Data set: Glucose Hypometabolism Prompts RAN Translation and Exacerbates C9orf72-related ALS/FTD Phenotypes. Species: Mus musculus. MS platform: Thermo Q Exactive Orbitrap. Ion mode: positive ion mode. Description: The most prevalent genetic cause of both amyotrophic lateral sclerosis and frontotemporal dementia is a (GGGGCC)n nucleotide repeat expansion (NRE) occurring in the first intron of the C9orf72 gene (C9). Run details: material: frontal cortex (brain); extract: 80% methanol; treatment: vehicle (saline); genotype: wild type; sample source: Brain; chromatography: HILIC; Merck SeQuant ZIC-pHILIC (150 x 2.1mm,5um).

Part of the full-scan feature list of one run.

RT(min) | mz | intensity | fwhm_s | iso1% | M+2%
10.54 | 312.176 | 3.1e4 | 6 | - | -
10.54 | 157.096 | 3.0e4 | 15 | - | -
10.56 | 218.149 | 1.5e5 | 10 | - | -
10.56 | 320.035 | 1.4e5 | 12 | - | -
10.56 | 120.101 | 1.2e5 | 25 | - | -
10.56 | 206.113 | 8.4e4 | 8 | - | -
10.56 | 186.123 | 8.0e4 | 17 | - | -
10.56 | 235.912 | 5.3e4 | 11 | - | -
10.56 | 319.039 | 4.4e4 | 8 | - | -
10.56 | 88.112 | 4.2e4 | 26 | - | -
10.56 | 151.086 | 4.1e4 | 20 | - | -
10.56 | 236.112 | 4.0e4 | 9 | - | -
10.56 | 272.170 | 4.0e4 | 7 | - | -
10.56 | 228.231 | 3.7e4 | 13 | - | -
10.56 | 257.123 | 2.8e4 | 7 | - | -
10.58 | 163.053 | 2.0e5 | 14 | - | -
10.58 | 250.092 | 1.7e5 | 12 | - | -
10.58 | 90.091 | 1.4e5 | 25 | - | -
10.58 | 234.076 | 1.3e5 | 10 | - | -
10.58 | 473.118 | 1.2e5 | 10 | - | -
10.58 | 103.086 | 1.2e5 | 22 | - | -
10.58 | 453.099 | 1.1e5 | 7 | - | -
10.58 | 318.176 | 9.3e4 | 10 | - | -
10.58 | 128.081 | 5.5e4 | 17 | - | -
10.58 | 168.065 | 4.4e4 | 11 | - | -
10.58 | 126.091 | 4.4e4 | 12 | - | -
10.58 | 160.096 | 3.8e4 | 11 | - | -
10.58 | 154.085 | 3.6e4 | 21 | - | -
10.58 | 262.140 | 3.3e4 | 10 | - | -
10.58 | 610.181 | 3.3e4 | 19 | - | -
10.58 | 180.101 | 3.2e4 | 18 | - | -
10.58 | 185.091 | 3.2e4 | 17 | - | -
10.58 | 213.159 | 3.1e4 | 15 | - | -
10.58 | 216.086 | 2.7e4 | 15 | - | -
10.60 | 156.083 | 1.5e5 | 8 | - | -
10.60 | 402.142 | 1.1e5 | 16 | - | -
10.60 | 162.112 | 1.0e5 | 19 | - | -
10.60 | 389.176 | 9.0e4 | 10 | - | -
10.60 | 132.083 | 8.3e4 | 11 | - | -
10.60 | 260.026 | 7.1e4 | 9 | - | -
